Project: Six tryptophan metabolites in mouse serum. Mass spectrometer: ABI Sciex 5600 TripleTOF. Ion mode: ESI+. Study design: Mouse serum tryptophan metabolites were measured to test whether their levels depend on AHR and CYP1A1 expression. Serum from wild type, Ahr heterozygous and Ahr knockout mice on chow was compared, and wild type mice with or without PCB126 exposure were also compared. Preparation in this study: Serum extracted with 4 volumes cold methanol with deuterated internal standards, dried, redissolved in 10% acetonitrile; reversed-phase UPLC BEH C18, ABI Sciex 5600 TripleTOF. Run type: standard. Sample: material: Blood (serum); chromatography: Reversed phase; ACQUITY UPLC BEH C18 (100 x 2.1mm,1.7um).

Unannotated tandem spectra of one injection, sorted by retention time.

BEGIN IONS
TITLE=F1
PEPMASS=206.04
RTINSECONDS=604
146.8971 100
END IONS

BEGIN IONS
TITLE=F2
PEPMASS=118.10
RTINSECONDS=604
55.9330 27
57.9382 2
58.0644 49
59.0701 3
59.0762 2
59.9294 4
71.9296 33
72.9367 100
76.9323 8
89.9403 13
END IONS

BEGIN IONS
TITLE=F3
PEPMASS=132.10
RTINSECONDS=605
55.9338 21
56.9362 12
61.9300 5
62.9259 5
62.9323 6
71.9281 12
72.9353 26
73.9362 16
86.0597 4
89.9383 17
90.9023 100
90.9433 15
103.9529 2
113.9608 3
END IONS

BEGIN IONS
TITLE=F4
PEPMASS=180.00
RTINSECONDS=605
73.0256 100
138.9632 92
END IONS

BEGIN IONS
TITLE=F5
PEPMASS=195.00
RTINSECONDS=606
55.0527 46
77.0361 36
91.0550 39
105.0673 31
107.0467 42
107.0796 21
108.0524 85
121.1050 23
123.0748 23
136.0526 72
148.9624 100
163.0749 78
177.0907 55
END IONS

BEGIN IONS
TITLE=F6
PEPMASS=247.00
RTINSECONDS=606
201.0914 16
205.9125 100
205.9290 33
END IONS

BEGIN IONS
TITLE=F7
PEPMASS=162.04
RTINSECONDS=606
58.9410 4
70.0655 6
73.0278 100
116.0693 33
144.0687 2
END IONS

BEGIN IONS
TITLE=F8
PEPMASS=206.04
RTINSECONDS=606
160.1021 100
END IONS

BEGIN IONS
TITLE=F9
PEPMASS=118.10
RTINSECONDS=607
55.9343 34
58.0651 71
59.0736 11
59.9320 3
71.9287 42
72.9366 100
76.9276 15
89.9404 25
END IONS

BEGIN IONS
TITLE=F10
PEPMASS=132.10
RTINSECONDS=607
55.9347 15
62.9293 16
62.9849 4
71.9269 11
72.9283 16
72.9378 21
73.9374 23
89.9393 17
89.9486 3
90.9035 100
90.9445 9
103.9581 9
113.9575 8
END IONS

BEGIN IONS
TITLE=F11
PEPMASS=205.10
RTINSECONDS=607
55.9334 70
72.0393 32
84.9569 69
115.0518 20
130.9225 65
135.0791 44
145.9281 23
159.0776 47
176.9352 100
205.0977 54
END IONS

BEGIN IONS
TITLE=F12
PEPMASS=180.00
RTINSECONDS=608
92.0579 61
120.9535 70
138.9585 100
END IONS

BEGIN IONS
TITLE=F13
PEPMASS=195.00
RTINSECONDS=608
77.0375 66
91.0497 100
95.0429 29
121.0333 49
123.0461 66
136.0495 87
149.0608 73
176.9277 40
177.1324 40
177.1643 40
END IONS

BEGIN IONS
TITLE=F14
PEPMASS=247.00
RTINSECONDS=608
70.0642 37
71.0710 13
88.0757 44
102.0921 13
124.0906 26
229.2376 100
END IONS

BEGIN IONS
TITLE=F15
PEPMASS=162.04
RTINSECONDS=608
57.9305 5
57.9375 3
70.0640 5
70.0699 9
73.0278 100
116.0726 57
END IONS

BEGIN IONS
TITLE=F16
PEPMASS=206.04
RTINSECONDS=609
73.0268 100
END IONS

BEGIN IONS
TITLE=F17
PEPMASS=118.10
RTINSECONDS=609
55.9334 32
56.9428 3
58.0648 53
59.0731 21
59.9314 3
71.9287 30
72.9365 100
76.9276 12
89.9387 16
END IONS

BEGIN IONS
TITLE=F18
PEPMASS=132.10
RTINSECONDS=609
55.9340 22
56.9418 3
62.9279 12
62.9381 3
71.9247 3
71.9300 11
72.9383 41
73.9375 32
89.9391 12
90.9030 100
90.9375 10
101.9405 6
105.9355 3
113.9555 2
END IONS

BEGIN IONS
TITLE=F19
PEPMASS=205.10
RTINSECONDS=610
84.9576 20
129.0589 25
130.8837 25
130.9212 100
END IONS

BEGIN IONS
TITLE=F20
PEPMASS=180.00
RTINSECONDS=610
120.9538 100
END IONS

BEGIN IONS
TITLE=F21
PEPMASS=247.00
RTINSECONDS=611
88.0776 27
89.0833 12
103.0928 17
106.0881 26
107.0920 13
147.0856 12
172.8509 16
201.0816 11
229.0960 11
229.2314 100
END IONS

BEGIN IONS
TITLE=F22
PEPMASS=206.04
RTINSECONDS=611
73.0268 11
116.0500 14
129.9712 45
160.0971 100
187.9052 72
END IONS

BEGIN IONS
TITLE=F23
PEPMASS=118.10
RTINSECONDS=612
55.9335 29
58.0657 68
59.0733 26
59.9287 5
71.9286 33
72.9368 100
76.9250 3
76.9323 15
89.9397 29
100.9392 3
END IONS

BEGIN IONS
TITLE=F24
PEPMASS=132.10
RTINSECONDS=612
55.9336 24
56.9444 4
61.9261 4
62.9280 25
71.9295 35
72.9219 4
72.9335 23
72.9399 14
73.9376 20
89.9391 7
90.9029 100
90.9369 14
103.9584 16
113.9581 6
END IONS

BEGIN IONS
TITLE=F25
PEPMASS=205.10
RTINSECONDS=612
73.0274 35
130.8909 94
130.9203 70
149.0215 100
END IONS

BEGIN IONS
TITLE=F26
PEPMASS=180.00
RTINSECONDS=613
55.9315 15
120.9459 100
END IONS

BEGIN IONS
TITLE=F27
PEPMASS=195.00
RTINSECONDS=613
55.0564 60
77.0363 42
79.0524 48
121.0242 35
133.0628 74
135.1125 12
136.0463 100
137.0910 50
149.0637 39
163.0740 27
177.1349 43
END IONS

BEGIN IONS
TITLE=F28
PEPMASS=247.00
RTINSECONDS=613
81.0401 23
106.0865 26
124.0835 11
172.8526 17
200.8593 9
229.2383 100
END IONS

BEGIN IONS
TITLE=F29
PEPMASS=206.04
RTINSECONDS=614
67.9379 16
129.9743 23
159.9883 100
END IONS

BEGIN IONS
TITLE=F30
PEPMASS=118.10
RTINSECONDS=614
55.9344 35
56.9406 4
58.0644 63
59.0733 15
59.9283 12
71.9287 32
72.9367 100
76.9308 9
89.9401 25
END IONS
